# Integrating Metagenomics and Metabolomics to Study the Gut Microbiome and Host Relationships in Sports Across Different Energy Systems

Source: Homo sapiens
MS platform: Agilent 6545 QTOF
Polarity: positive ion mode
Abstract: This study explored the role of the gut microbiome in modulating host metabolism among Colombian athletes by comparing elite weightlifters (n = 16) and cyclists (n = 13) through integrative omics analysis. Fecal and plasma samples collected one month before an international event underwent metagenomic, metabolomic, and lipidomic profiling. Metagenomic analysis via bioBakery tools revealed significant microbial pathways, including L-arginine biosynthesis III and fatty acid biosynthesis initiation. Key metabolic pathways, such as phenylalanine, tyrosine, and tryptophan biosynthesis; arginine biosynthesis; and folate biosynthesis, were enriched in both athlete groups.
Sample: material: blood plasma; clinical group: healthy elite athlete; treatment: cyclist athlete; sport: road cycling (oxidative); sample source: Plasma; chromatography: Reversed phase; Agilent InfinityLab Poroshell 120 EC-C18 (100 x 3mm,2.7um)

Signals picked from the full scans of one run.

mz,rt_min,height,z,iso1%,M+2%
863.511,14.99,1.3e3,-,-,-
949.494,14.99,1.2e3,-,-,-
932.507,15.00,4.2e3,1,54,37
930.494,15.00,4.0e3,-,-,-
121.072,15.00,1.8e3,-,-,-
858.494,15.00,1.5e3,-,-,-
383.205,15.00,1.5e3,-,-,-
393.320,15.00,1.3e3,-,-,-
854.468,15.00,1.3e3,-,-,-
270.279,15.02,2.8e3,-,-,-
912.523,15.02,1.6e3,-,-,-
855.582,15.02,1.4e3,-,-,-
645.499,15.04,5.6e3,1,52,-
781.595,15.04,4.7e3,-,-,-
501.394,15.04,2.0e3,-,-,-
838.565,15.04,1.4e3,-,-,-
408.333,15.05,7.9e3,-,-,-
541.387,15.05,3.1e3,-,-,-
363.311,15.05,3.1e3,-,-,-
597.511,15.05,3.0e3,-,-,-
888.521,15.05,2.1e3,-,-,-
406.330,15.07,5.9e3,-,-,-
489.356,15.07,4.6e3,-,-,-
507.273,15.07,3.9e3,-,-,-
441.298,15.07,3.7e3,-,-,-
519.405,15.07,3.4e3,-,-,-
517.388,15.07,3.1e3,-,-,-
426.209,15.07,2.5e3,-,-,-
399.251,15.07,2.3e3,-,-,-
520.436,15.07,1.7e3,-,-,-
165.164,15.07,1.7e3,-,-,-
123.117,15.09,8.6e3,-,-,-
57.070,15.09,7.5e3,-,-,-
71.086,15.09,7.0e3,-,-,-
81.070,15.09,6.7e3,-,-,-
619.492,15.09,6.5e3,1,47,-
97.102,15.09,6.5e3,-,-,-
137.133,15.09,6.1e3,-,-,-
535.399,15.09,6.0e3,-,-,-
221.227,15.09,5.8e3,-,-,-
